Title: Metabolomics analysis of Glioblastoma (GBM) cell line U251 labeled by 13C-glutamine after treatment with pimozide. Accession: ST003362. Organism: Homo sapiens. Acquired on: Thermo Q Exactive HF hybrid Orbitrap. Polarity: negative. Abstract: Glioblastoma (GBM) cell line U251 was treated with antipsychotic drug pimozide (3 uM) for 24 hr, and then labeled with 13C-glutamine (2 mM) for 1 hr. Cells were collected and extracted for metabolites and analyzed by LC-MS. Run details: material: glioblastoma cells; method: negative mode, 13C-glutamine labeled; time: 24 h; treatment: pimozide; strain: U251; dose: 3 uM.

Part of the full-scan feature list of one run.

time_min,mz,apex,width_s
6.86,526.917,7.2e5,1
6.86,594.904,7.1e5,1
6.86,552.856,5.3e5,1
6.86,308.939,4.7e5,1
6.86,156.991,4.0e5,1
6.86,224.978,3.1e5,1
6.86,306.981,3.0e5,1
6.86,732.836,2.0e5,1
6.86,540.932,1.8e5,1
6.86,746.852,1.8e5,1
6.86,580.888,1.3e6,1
6.86,374.968,9.8e5,2
6.86,648.874,7.5e5,1
6.86,634.859,6.7e5,1
6.86,662.891,5.4e5,1
6.86,716.863,3.9e5,1
6.86,730.880,3.5e5,1
6.86,608.919,2.7e5,1
6.86,620.845,2.5e5,1
6.86,702.849,2.5e5,1
6.86,456.971,2.7e5,1
6.86,676.909,2.6e5,1
6.86,632.902,1.7e6,2
6.86,442.956,1.4e6,1
6.86,646.918,1.4e6,1
6.86,618.887,1.2e6,1
6.86,536.883,1.0e6,1
6.86,592.946,7.6e5,1
6.86,660.934,7.2e5,1
6.86,700.890,6.4e5,1
6.86,524.958,5.8e5,1
6.86,714.905,5.8e5,1
6.86,686.874,4.3e5,1
6.86,604.871,3.9e5,1
6.86,728.922,2.8e5,1
6.86,744.896,2.3e5,1
6.86,784.852,2.0e5,1
6.87,320.934,5.6e5,4
6.87,782.893,2.9e5,1
6.87,402.937,1.9e5,1
6.87,768.879,2.6e5,1
6.87,306.919,5.5e5,5
6.87,456.909,2.5e5,2
6.87,322.932,2.2e5,2
6.87,334.950,1.9e5,2
6.87,470.927,1.8e5,1
6.87,280.052,4.0e5,4
6.87,416.027,3.6e5,2
6.88,266.037,1.0e6,4
6.88,334.024,9.1e5,4
6.88,388.922,3.7e5,4
6.88,348.040,4.4e5,3
6.88,484.014,2.5e5,2
6.88,469.999,2.3e5,2
6.88,402.011,4.6e5,3
6.89,374.906,2.4e5,2
6.90,423.988,2.8e5,2
6.90,559.962,2.4e5,3
6.90,193.990,2.0e5,2
6.90,156.028,5.9e5,4
6.90,126.003,4.4e5,3
6.91,477.959,4.1e5,3
6.91,164.039,3.0e5,3
6.91,545.946,2.3e5,2
6.91,327.969,1.3e6,3
6.91,259.982,1.0e6,3
6.91,341.985,6.9e5,3
6.91,395.957,6.2e5,3
6.91,273.997,5.2e5,3
6.91,206.010,5.2e5,3
6.91,232.026,4.3e5,3
6.91,491.975,2.6e5,1
6.92,409.972,5.6e5,3
6.92,463.944,2.7e5,3
6.92,265.047,2.2e5,1
6.92,201.058,2.1e5,2
6.93,525.974,3.8e5,3
6.93,405.019,2.0e5,2
6.93,269.044,1.9e5,3
6.93,255.029,3.0e5,3
6.93,395.066,1.9e5,2
6.93,74.025,3.4e5,3
6.94,259.091,7.8e5,2
6.94,486.019,6.0e5,3
6.94,350.044,4.8e5,3
6.94,607.977,3.6e5,3
6.94,621.994,3.5e5,3
6.94,282.057,2.6e5,2
6.94,636.010,2.3e5,2
6.94,675.965,1.8e5,3
6.94,390.000,1.7e6,3
6.94,404.016,1.7e6,3
6.94,457.988,8.3e5,3
6.94,418.032,6.6e5,3
6.94,539.990,6.0e5,3
6.94,554.006,5.1e5,3
6.94,568.022,2.4e5,2
6.94,327.078,2.2e5,2
6.94,725.918,1.9e5,1
6.94,472.003,1.1e6,3
6.94,689.982,2.7e5,1
6.94,176.010,2.6e5,2
6.95,703.998,2.1e5,2
6.95,384.104,2.1e5,3
6.95,500.035,2.1e5,3
6.95,370.088,4.8e5,3
6.95,452.091,2.7e5,1
6.95,536.928,2.4e5,1
6.95,520.077,2.2e5,2
6.95,438.076,3.1e5,3
6.96,181.976,9.2e5,22
6.96,302.101,8.2e5,3
6.96,152.992,2.9e5,3
6.96,820.892,2.1e5,4
6.97,691.925,2.0e5,3
6.97,738.887,2.1e5,3
6.97,660.933,2.4e5,3
6.98,249.964,1.7e6,22
6.98,210.008,3.4e5,3
6.98,115.004,2.6e5,1
6.98,732.926,2.0e5,2
6.98,718.909,2.0e5,3
6.98,386.940,2.5e5,3
6.98,182.991,2.3e5,1
6.98,119.017,2.2e5,1
6.98,187.005,2.2e5,1
6.98,127.051,1.9e5,1
6.99,848.923,2.0e5,2
7.00,108.013,3.5e5,3
7.00,176.000,5.9e5,3
7.00,736.024,3.9e5,4
7.00,789.998,2.4e5,3
7.00,437.046,2.8e5,2
7.00,520.004,2.2e5,2
7.01,285.050,4.0e5,3
7.01,196.993,2.7e5,2
7.01,505.033,2.4e5,1
7.01,609.111,2.2e5,2
7.01,314.084,6.6e5,3
7.01,541.123,2.6e5,2
7.01,405.149,2.1e5,2
7.01,353.037,2.8e5,2
7.01,208.037,2.3e5,2
7.02,450.059,1.6e6,3
7.02,149.075,1.2e6,3
7.02,213.049,1.1e6,3
7.02,323.146,1.0e6,2
7.02,133.052,9.0e5,3
7.02,391.133,7.1e5,2
7.02,722.009,5.4e5,4
7.02,532.061,5.2e5,3
7.02,707.993,4.8e5,3
7.02,370.015,3.9e5,1
7.02,152.083,2.9e5,1
7.02,473.136,2.7e5,1
7.02,219.061,2.1e5,2
7.02,490.015,1.7e6,3
7.02,572.018,1.7e6,4
7.02,586.034,1.4e6,4
7.02,145.062,1.4e6,3
7.02,217.063,1.3e6,3
7.02,382.072,1.2e6,4
7.02,654.021,9.6e5,4
7.02,558.002,9.0e5,3
7.02,640.007,8.8e5,4
7.02,459.121,6.3e5,2
7.02,668.037,5.2e5,4
7.02,625.991,3.9e5,2
7.02,281.036,3.7e5,3
7.02,527.107,3.4e5,2
7.02,195.051,3.3e5,2
7.02,464.074,3.2e5,3
7.02,750.041,3.2e5,1
7.02,349.023,2.6e5,1
7.02,384.030,2.5e5,1
7.02,438.001,2.3e5,4
7.02,299.065,2.1e5,3
7.02,308.035,2.0e5,2
7.02,234.040,2.4e5,2
7.02,213.081,1.9e5,3
7.03,151.076,3.5e5,3
7.03,84.991,3.1e5,7
7.03,363.039,2.1e5,2
7.03,600.050,5.8e5,4
7.03,142.020,4.2e5,20
7.03,804.013,2.5e5,1
7.03,452.017,2.4e5,3
7.03,376.022,2.3e5,1
7.03,129.005,7.4e5,23
7.03,182.977,3.5e5,20
7.05,685.918,2.2e5,3
7.05,467.941,1.0e6,19
7.05,588.896,7.4e5,21
7.05,264.980,6.2e5,22
7.05,759.912,2.3e5,1
7.05,664.937,2.1e5,1
7.06,535.928,5.4e5,19
7.06,305.023,2.1e5,2
7.06,656.884,2.0e5,4
7.06,780.936,5.2e5,6
7.06,698.933,1.4e6,11
7.06,549.943,8.0e5,17
7.06,414.971,4.8e5,11
7.06,834.907,4.2e5,4
7.06,714.906,2.6e5,2
7.06,713.947,1.9e5,1
7.07,670.900,7.3e5,18
7.07,482.958,3.9e5,11
7.07,468.942,3.4e5,6
7.07,725.917,3.0e5,1
7.07,738.888,3.0e5,2
7.07,292.010,2.1e5,1
7.07,691.924,2.6e5,4
7.07,746.942,2.0e5,5
7.07,278.996,2.5e5,1
7.07,766.920,6.6e5,7
7.07,794.951,2.8e5,1
7.07,618.936,1.8e5,1
7.08,820.891,2.4e5,2
7.08,705.941,2.2e5,3
7.08,245.043,1.2e6,3
7.08,332.968,7.5e5,21
7.08,381.017,2.9e5,2
7.08,664.938,2.1e5,1
7.08,657.931,1.9e5,2
7.08,345.982,1.6e6,20
7.08,113.981,8.7e5,23
7.08,563.959,7.5e5,11
7.08,773.927,2.0e5,2
7.08,449.005,1.9e5,2
7.09,313.030,8.1e5,3
7.09,199.034,3.2e5,2
7.09,131.046,2.7e5,2
7.09,712.948,1.0e6,11
7.09,277.995,9.4e5,19
7.09,523.000,5.5e5,12
7.09,318.952,5.0e5,22
7.09,800.914,2.1e5,5
7.09,327.046,2.0e5,1
7.09,521.913,1.9e5,3
7.09,536.883,2.4e5,3
7.10,718.910,1.9e5,4
7.10,332.033,1.8e5,2
7.10,520.909,1.7e6,21
7.10,440.997,1.5e6,16
7.10,684.917,1.3e6,12
7.10,658.975,8.1e5,12
7.10,250.031,6.6e5,3
7.10,250.964,6.3e5,22
7.10,752.905,5.7e5,11
7.10,496.971,3.3e5,5
7.10,732.925,3.1e5,4
7.10,739.934,2.7e5,1
7.10,386.005,2.4e5,2
7.10,564.961,2.2e5,10
7.10,160.062,8.4e5,3
7.10,182.043,8.1e5,2
7.10,590.987,7.8e5,11
7.10,223.020,5.0e5,20
7.10,442.956,4.7e5,12
7.10,672.992,2.2e5,7
7.11,318.018,4.5e5,2
7.11,113.325,1.8e5,1
7.11,848.923,3.2e5,3
7.11,726.964,4.4e5,7
7.11,374.969,2.3e5,2
7.11,536.928,2.1e5,6
7.11,759.911,2.0e5,1
7.12,700.889,1.9e5,5
7.12,428.987,2.0e5,5
7.12,373.010,7.6e5,15
7.12,441.997,2.8e5,3
7.12,713.946,2.4e5,4
7.13,423.044,1.4e6,3
7.13,495.971,8.4e5,11
7.13,568.018,4.9e5,2
7.13,699.933,2.4e5,2
7.13,437.060,1.9e5,1
7.13,455.013,1.9e5,7
7.13,464.033,1.7e6,3
7.13,491.031,1.2e6,2
7.13,469.049,1.1e6,3
7.13,350.040,7.6e5,2
7.13,554.002,7.5e5,3
7.13,427.984,7.4e5,12
7.13,500.029,6.9e5,2
7.13,559.018,5.0e5,3
7.13,509.985,4.6e5,7
7.13,621.990,4.5e5,2
7.13,577.973,4.5e5,8
7.13,573.035,4.2e5,1
7.13,505.047,4.1e5,2
7.13,483.065,3.4e5,2
7.13,432.042,2.8e5,2
7.13,335.071,2.7e5,1
7.13,411.064,2.6e5,1
7.13,332.071,2.3e5,2
7.13,537.036,2.2e5,2
7.13,292.003,2.3e5,2
7.14,415.078,9.3e5,3
7.14,397.048,8.4e5,3
7.14,478.048,4.7e5,2
7.14,334.077,3.8e5,2
7.14,330.055,3.8e5,2
7.14,419.030,3.5e5,2
7.14,487.018,3.0e5,2
7.14,308.073,3.0e5,1
7.14,403.060,2.1e5,2
7.14,641.023,2.1e5,2
7.14,614.024,1.9e5,2
7.14,591.988,1.9e5,6
7.14,412.020,1.9e5,2
7.14,310.090,1.9e5,2
7.14,410.061,1.5e6,2
7.14,329.061,9.4e5,3
7.14,645.962,4.2e5,7
7.14,355.057,4.2e5,3
7.14,532.020,4.0e5,3
7.14,398.044,3.7e5,2
7.14,627.007,2.9e5,1
7.14,659.976,2.1e5,1
7.14,636.006,3.3e5,2
7.14,74.025,3.7e5,3
7.15,142.012,8.8e5,3
7.15,156.028,2.3e5,3
7.15,600.006,2.4e5,2
7.15,374.008,2.0e5,2
7.16,109.986,3.5e5,22
7.16,820.891,1.8e5,3
7.18,227.066,5.0e5,3
7.18,161.046,3.8e5,3
7.18,725.919,2.2e5,1
7.18,728.922,2.1e5,1
7.18,759.913,2.0e5,1
7.19,592.946,2.9e5,3
7.19,691.926,2.0e5,1
7.19,660.933,2.6e5,3
7.20,215.032,2.1e5,1
7.20,304.965,2.2e5,3
7.20,700.889,2.0e5,3
7.20,292.965,4.1e5,13
7.20,524.958,2.2e5,2
7.21,374.969,2.8e5,6
7.21,254.926,2.7e5,2
7.22,236.978,4.5e5,5
7.22,168.991,3.8e5,5
7.22,96.970,3.4e5,5
7.22,210.962,1.9e5,2
7.23,443.971,2.4e5,2
7.23,580.968,2.0e5,2
7.24,389.999,7.3e5,3
7.24,512.981,6.8e5,4
7.24,457.987,4.4e5,2
7.24,608.999,4.2e5,3
7.24,662.971,2.4e5,1
7.24,525.974,2.3e5,1
7.24,623.015,2.2e5,1
7.24,526.996,1.0e6,4
7.24,439.977,5.1e5,5
7.24,404.015,3.1e5,2
7.24,676.989,2.5e5,2
7.24,539.990,2.2e5,1
7.24,307.997,1.6e6,4
7.24,444.994,1.2e6,5
7.24,453.993,6.0e5,4
7.24,541.012,6.0e5,4
7.24,594.984,4.5e5,3
7.24,521.980,3.8e5,4
7.24,468.008,3.0e5,4
7.24,336.029,2.7e5,2
7.24,472.003,2.7e5,2
7.24,389.015,2.5e5,2
7.24,507.964,2.5e5,2
7.24,555.029,1.8e5,3
7.24,473.025,6.7e5,4
7.24,375.983,5.6e5,3
7.24,75.009,3.5e5,8
7.24,379.197,2.9e5,4
7.24,474.984,2.4e5,1
7.24,589.966,2.1e5,1
7.24,306.008,1.9e5,1
7.24,371.990,1.3e6,4
7.24,535.995,2.8e5,2
7.24,603.983,1.8e5,2
7.25,240.010,1.7e6,4
7.25,459.009,1.4e6,4
7.25,322.013,1.1e6,4
7.25,386.005,1.1e6,4
7.25,254.025,1.0e6,3
7.25,387.114,5.8e5,2
7.25,305.005,3.4e5,4
7.25,436.042,3.2e5,3
7.25,374.999,2.8e5,2
7.25,321.028,2.4e5,4
7.25,405.038,6.0e5,4
7.25,284.098,5.0e5,2
7.25,113.061,1.9e5,2
7.25,363.039,3.0e5,3
7.25,321.155,1.9e5,2
7.25,318.018,1.2e6,4
